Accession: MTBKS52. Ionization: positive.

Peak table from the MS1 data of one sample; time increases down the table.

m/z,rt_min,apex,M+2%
141.003,14.13,4.7e1,-
137.968,14.13,1.2e1,-
589.598,14.13,7.1e0,-
568.570,14.14,1.9e1,-
440.425,14.14,1.7e1,-
476.429,14.15,1.8e1,-
662.647,14.15,1.1e1,-
549.423,14.16,2.4e1,-
618.576,14.16,2.3e1,-
110.019,14.17,4.1e1,-
100.013,14.18,1.8e1,-
526.529,14.19,2.7e1,-
592.565,14.19,2.2e1,-
158.966,14.21,3.3e1,-
450.418,14.21,1.4e1,-
186.985,14.21,1.1e2,-
143.965,14.21,8.8e1,-
628.604,14.22,1.6e1,-
112.518,14.23,5.4e1,-
139.994,14.23,5.4e1,-
454.442,14.24,2.1e1,-
101.512,14.25,1.3e1,-
492.453,14.26,2.7e1,-
243.889,14.27,3.7e1,-
385.204,14.27,3.1e1,-
241.888,14.27,2.5e1,-
502.445,14.27,2.3e1,-
562.523,14.27,2.1e1,-
734.460,14.27,7.4e1,-
224.996,14.27,3.2e1,-
618.435,14.27,1.6e1,-
140.998,14.28,4.9e1,-
456.471,14.28,1.8e1,-
520.482,14.29,2.8e1,-
100.011,14.29,1.9e1,-
516.451,14.29,1.6e1,-
412.404,14.29,1.1e1,-
245.876,14.30,2.0e1,-
659.680,14.30,8.1e0,-
633.411,14.31,6.1e1,-
399.299,14.32,4.0e1,-
652.662,14.32,1.6e1,-
561.506,14.32,1.4e1,-
145.958,14.33,2.9e1,-
428.403,14.33,1.3e1,-
186.985,14.34,9.2e1,-
143.968,14.34,6.9e1,-
137.973,14.34,9.8e0,-
540.549,14.35,3.2e1,-
564.552,14.36,3.6e1,-
506.487,14.36,3.1e1,-
139.990,14.37,5.8e1,-
100.016,14.37,1.6e1,-
650.651,14.37,1.6e1,-
466.445,14.38,4.1e1,-
492.458,14.38,3.6e1,-
153.961,14.38,1.4e1,-
580.574,14.38,3.8e1,-
674.655,14.38,2.2e1,-
633.384,14.38,1.8e1,-
101.073,14.39,4.9e1,-
539.533,14.39,1.4e1,-
143.965,14.40,7.0e1,-
507.485,14.40,1.7e1,-
112.522,14.41,5.3e1,-
111.522,14.42,6.6e1,-
510.497,14.42,2.9e1,-
186.985,14.43,9.2e1,-
497.512,14.43,1.6e1,-
158.965,14.44,2.4e1,-
584.496,14.44,1.6e1,-
112.317,14.44,5.6e0,-
139.992,14.45,5.7e1,-
550.541,14.45,4.2e1,-
101.068,14.45,4.1e1,-
578.562,14.45,3.7e1,-
487.356,14.45,2.3e1,-
142.991,14.45,2.2e1,-
145.963,14.46,3.2e1,-
531.382,14.46,1.7e1,-
480.434,14.47,3.8e1,-
478.446,14.47,3.2e1,-
440.413,14.47,1.6e1,-
141.003,14.48,6.1e1,-
508.488,14.48,4.5e1,-
488.414,14.48,1.9e1,-
413.281,14.48,1.1e1,-
243.886,14.49,4.6e1,-
442.427,14.49,1.3e1,-
635.713,14.49,7.5e0,-
143.962,14.49,7.1e1,-
658.599,14.49,1.5e1,-
646.622,14.50,2.5e1,-
505.441,14.50,1.3e1,-
113.017,14.52,4.6e1,-
112.517,14.52,4.3e1,-
100.016,14.52,2.0e1,-
674.621,14.53,2.2e1,-
522.509,14.54,4.8e1,-
562.533,14.54,4.0e1,-
614.565,14.54,2.1e1,-
144.991,14.54,2.4e1,-
492.452,14.55,4.1e1,-
143.968,14.56,7.0e1,-
658.646,14.56,2.5e1,-
488.407,14.57,1.2e1,-
186.984,14.58,8.1e1,-
538.521,14.58,3.8e1,-
558.476,14.58,2.2e1,-
101.011,14.58,1.1e1,-
393.300,14.58,8.6e0,-
524.528,14.59,4.4e1,-
183.983,14.59,1.9e1,-
506.485,14.60,5.6e1,-
602.624,14.60,2.4e1,-
690.686,14.60,1.7e1,-
638.593,14.61,1.8e1,-
100.014,14.62,2.2e1,-
606.608,14.64,4.9e1,-
495.479,14.65,3.1e1,-
622.704,14.65,2.3e1,-
354.924,14.65,1.5e1,-
551.517,14.65,2.4e1,-
113.970,14.65,9.0e0,-
731.430,14.67,3.7e1,-
490.449,14.68,3.0e1,-
470.474,14.68,2.9e1,-
141.963,14.70,4.4e1,-
524.541,14.71,5.3e1,-
568.566,14.71,3.6e1,-
561.547,14.71,2.4e1,-
241.911,14.71,2.2e1,-
494.484,14.71,6.9e1,-
534.512,14.72,6.2e1,-
643.603,14.72,1.1e1,-
550.529,14.73,6.5e1,-
621.615,14.73,2.7e1,-
658.641,14.74,4.1e1,-
466.458,14.74,3.6e1,-
506.481,14.75,6.8e1,-
540.547,14.75,5.9e1,-
139.991,14.76,5.7e1,-
383.159,14.76,1.5e1,-
653.647,14.76,1.1e1,-
548.528,14.78,6.8e1,-
535.501,14.78,2.7e1,-
464.424,14.78,2.3e1,-
468.459,14.79,4.9e1,-
642.575,14.79,2.1e1,-
188.976,14.79,2.1e1,-
114.019,14.80,1.3e1,-
602.553,14.81,3.2e1,-
651.637,14.81,1.9e1,-
513.535,14.82,2.3e1,-
566.565,14.82,8.9e1,-
284.918,14.82,5.5e1,-
518.475,14.82,4.7e1,-
632.630,14.83,6.0e1,-
112.521,14.84,6.0e1,-
470.475,14.84,4.1e1,-
534.512,14.86,8.3e1,-
579.596,14.86,3.0e1,-
637.623,14.86,2.7e1,-
142.996,14.87,2.8e1,-
514.502,14.87,2.4e1,-
187.977,14.87,1.4e1,-
490.475,14.87,2.8e1,-
494.472,14.88,6.7e1,-
581.580,14.89,3.7e1,-
507.473,14.89,3.2e1,-
245.888,14.90,2.8e1,-
566.570,14.91,7.8e1,-
620.612,14.91,5.9e1,-
676.667,14.91,2.8e1,-
510.519,14.92,8.9e1,-
580.590,14.92,8.5e1,-
530.466,14.92,3.4e1,-
614.573,14.92,3.7e1,-
545.477,14.92,2.4e1,-
508.491,14.93,9.5e1,-
521.486,14.93,3.9e1,-
154.966,14.93,2.5e1,-
552.550,14.94,8.3e1,-
144.980,14.94,5.0e1,-
142.996,14.94,2.7e1,-
505.458,14.94,1.6e1,-
510.503,14.95,8.6e1,-
544.500,14.95,3.7e1,-
101.511,14.95,2.7e1,-
480.462,14.96,5.9e1,-
628.609,14.97,4.6e1,-
141.000,14.98,7.7e1,-
494.480,14.98,7.6e1,-
554.582,14.98,6.4e1,-
595.608,14.98,4.2e1,-
615.555,14.98,2.0e1,-
627.648,14.98,2.4e1,-
632.615,14.99,6.0e1,-
558.507,14.99,4.8e1,-
534.515,15.00,9.8e1,-
540.545,15.00,7.3e1,-
605.604,15.00,3.5e1,-
647.647,15.00,2.6e1,-
490.428,15.01,2.2e1,-
664.659,15.02,4.8e1,-
589.566,15.02,4.5e1,-
618.598,15.03,7.0e1,-
146.982,15.03,3.2e1,-
677.672,15.03,2.2e1,-
608.625,15.04,9.0e1,-
532.495,15.04,7.5e1,-
115.964,15.04,1.8e1,-
658.621,15.05,5.1e1,-
636.640,15.07,7.3e1,-
480.468,15.07,6.6e1,-
530.449,15.07,2.4e1,-
138.980,15.07,1.7e1,-
606.601,15.08,9.5e1,-
610.639,15.08,6.6e1,-
284.916,15.08,6.0e1,-
141.958,15.09,6.6e1,-
660.637,15.09,4.4e1,-
544.466,15.09,4.2e1,-
454.444,15.09,3.7e1,-
102.081,15.09,1.3e1,-
140.997,15.10,9.8e1,-
512.525,15.10,7.8e1,-
579.595,15.10,5.2e1,-
609.567,15.10,2.2e1,-
594.590,15.11,9.2e1,-
560.525,15.11,8.5e1,-
638.606,15.11,4.1e1,-
698.624,15.11,2.3e1,-
618.615,15.12,8.6e1,-
100.013,15.12,6.4e1,-
593.585,15.12,5.0e1,-
101.013,15.12,3.1e1,-
606.588,15.13,8.4e1,-
511.509,15.13,4.9e1,-
456.465,15.13,4.1e1,-
530.475,15.13,3.5e1,-
593.657,15.13,2.7e1,-
526.545,15.14,9.1e1,-
554.574,15.14,9.1e1,-
586.549,15.14,6.0e1,-
658.618,15.14,4.0e1,-
188.987,15.14,2.5e1,-
185.984,15.14,1.8e1,-
580.585,15.14,1.1e2,-
634.636,15.14,8.5e1,-
632.606,15.14,6.7e1,-
496.475,15.14,6.6e1,-
243.887,15.14,4.9e1,-
466.412,15.14,2.6e1,-
657.595,15.14,2.0e1,-
109.526,15.14,1.5e1,-
518.478,15.15,6.3e1,-
652.683,15.15,4.8e1,-
183.976,15.15,3.3e1,-
464.414,15.15,2.8e1,-
706.696,15.15,2.7e1,-
482.470,15.16,7.2e1,-
498.512,15.16,7.1e1,-
582.597,15.17,9.2e1,-
144.987,15.17,8.3e1,-
101.511,15.17,4.1e1,-
702.700,15.17,2.7e1,-
111.281,15.17,2.6e1,-
602.583,15.18,8.7e1,-
145.963,15.18,6.5e1,-
154.977,15.18,3.2e1,-
483.461,15.18,2.8e1,-
532.492,15.19,7.6e1,-
100.014,15.19,6.7e1,-
539.538,15.19,6.2e1,-
644.630,15.19,4.5e1,-
670.632,15.19,4.2e1,-
101.011,15.20,3.4e1,-
109.522,15.20,2.0e1,-
620.616,15.21,1.0e2,-
114.021,15.21,4.2e1,-
185.996,15.21,3.3e1,-
103.957,15.21,1.9e1,-
610.631,15.22,8.0e1,-
369.298,15.22,4.3e1,-
714.705,15.22,3.3e1,-
606.601,15.23,1.1e2,-
110.022,15.23,9.2e1,-
634.647,15.23,8.2e1,-
579.581,15.23,6.2e1,-
656.640,15.23,5.5e1,-
666.695,15.23,4.8e1,-
660.646,15.24,8.0e1,-
142.994,15.24,4.2e1,-
456.465,15.24,3.7e1,-
539.553,15.25,7.4e1,-
470.476,15.25,5.3e1,-
478.446,15.25,4.2e1,-
590.568,15.25,1.1e2,-
668.663,15.25,5.2e1,-
617.589,15.25,4.1e1,-
546.520,15.26,1.0e2,-
614.561,15.26,5.6e1,-
606.609,15.27,1.1e2,-
144.989,15.27,8.9e1,-
646.637,15.27,7.9e1,-
546.500,15.27,7.8e1,-
652.651,15.28,5.5e1,-
547.497,15.28,4.6e1,-
648.650,15.29,9.6e1,-
141.962,15.29,8.8e1,-
676.688,15.31,6.9e1,-
544.495,15.31,5.7e1,-
871.579,15.31,1.8e1,-
551.543,15.32,1.0e2,-
704.715,15.32,4.2e1,-
147.967,15.32,1.7e1,-
610.612,15.33,1.0e2,-
630.604,15.33,6.9e1,-
638.646,15.33,6.3e1,-
605.587,15.33,5.9e1,-
183.970,15.33,3.1e1,-
496.492,15.34,1.0e2,-
113.017,15.34,1.0e2,-
660.654,15.34,7.4e1,-
142.995,15.34,3.3e1,-
454.427,15.34,2.6e1,-
724.719,15.34,2.1e1,-
754.728,15.34,2.0e1,-
596.610,15.35,8.8e1,-
494.475,15.36,9.0e1,-
480.463,15.36,7.0e1,-
684.653,15.36,4.2e1,-
679.661,15.36,2.9e1,-
730.722,15.36,2.6e1,-
563.550,15.37,7.7e1,-
509.466,15.37,3.4e1,-
442.448,15.37,2.5e1,-
537.532,15.38,8.3e1,-
600.558,15.39,7.7e1,-
506.478,15.40,7.9e1,-
570.576,15.40,6.7e1,-
158.965,15.40,3.2e1,-
114.021,15.41,4.7e1,-
532.485,15.42,6.8e1,-
555.564,15.42,5.6e1,-
658.656,15.43,7.8e1,-
101.013,15.43,2.7e1,-
549.534,15.44,7.9e1,-
518.479,15.44,6.2e1,-
702.699,15.44,4.3e1,-
560.521,15.45,1.1e2,-
586.543,15.45,7.9e1,-
575.544,15.45,7.1e1,-
652.656,15.45,6.4e1,-
535.512,15.45,6.3e1,-
383.275,15.45,5.9e1,-
633.617,15.45,5.4e1,-
139.991,15.46,9.9e1,-
621.609,15.46,6.1e1,-
466.435,15.46,5.4e1,-
140.997,15.47,8.0e1,-
635.623,15.47,6.5e1,-
542.562,15.47,6.2e1,-
662.661,15.47,8.9e1,-
570.565,15.47,7.4e1,-
614.554,15.47,6.8e1,-
480.463,15.48,5.3e1,-
478.449,15.48,4.1e1,-
101.507,15.48,3.6e1,-
742.721,15.48,2.4e1,-
541.552,15.51,5.7e1,-
579.568,15.52,1.1e2,-
506.479,15.52,8.7e1,-
572.533,15.52,8.0e1,-
521.504,15.52,5.1e1,-
630.598,15.53,1.1e2,-
144.987,15.53,9.4e1,-
139.996,15.53,8.8e1,-
494.478,15.53,8.3e1,-
613.548,15.53,3.3e1,-
700.671,15.53,5.7e1,-
583.576,15.53,5.1e1,-
719.718,15.53,2.7e1,-
669.587,15.53,2.1e1,-
628.591,15.54,8.5e1,-
514.539,15.54,4.7e1,-
113.968,15.54,1.6e1,-
484.493,15.55,7.5e1,-
535.498,15.55,5.8e1,-
114.022,15.55,2.7e1,-
101.011,15.55,2.7e1,-
136.029,15.55,1.5e1,-
649.660,15.56,7.4e1,-
507.474,15.56,4.0e1,-
515.395,15.56,2.7e1,-
553.568,15.57,1.0e2,-
513.511,15.57,4.0e1,-
672.652,15.58,8.5e1,-
674.671,15.58,7.4e1,-
